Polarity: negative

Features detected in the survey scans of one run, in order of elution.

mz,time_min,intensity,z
218.988,9.42,6.1e0,-
125.876,9.43,6.5e0,-
206.976,9.44,3.3e1,-
221.159,9.45,2.4e1,-
118.995,9.45,9.1e0,-
135.903,9.45,1.4e1,-
368.977,9.48,4.4e1,-
183.012,9.48,1.5e1,-
237.111,9.48,1.1e1,-
137.010,9.49,3.3e1,-
168.990,9.49,1.1e1,-
118.998,9.50,1.1e1,-
145.932,9.52,2.2e1,-
218.873,9.53,1.4e1,-
154.948,9.54,7.1e0,-
334.795,9.55,6.1e0,-
146.942,9.56,2.9e1,-
103.925,9.56,2.1e1,-
114.938,9.56,1.6e1,-
190.927,9.56,9.1e0,-
235.928,9.56,6.1e0,-
198.875,9.57,7.9e0,-
113.926,9.57,5.6e0,-
102.949,9.58,4.5e1,-
118.937,9.58,1.3e1,-
187.983,9.58,7.1e0,-
137.013,9.59,3.7e1,-
174.880,9.59,1.7e1,-
134.898,9.62,1.9e1,-
101.943,9.62,1.3e1,-
104.931,9.62,7.1e0,-
144.926,9.63,3.7e1,-
146.941,9.63,2.4e1,-
123.907,9.64,7.1e0,-
112.985,9.66,9.1e0,-
118.992,9.66,7.1e0,-
113.936,9.67,7.1e0,-
102.951,9.67,3.9e1,-
128.934,9.68,7.1e0,-
199.856,9.70,1.2e1,-
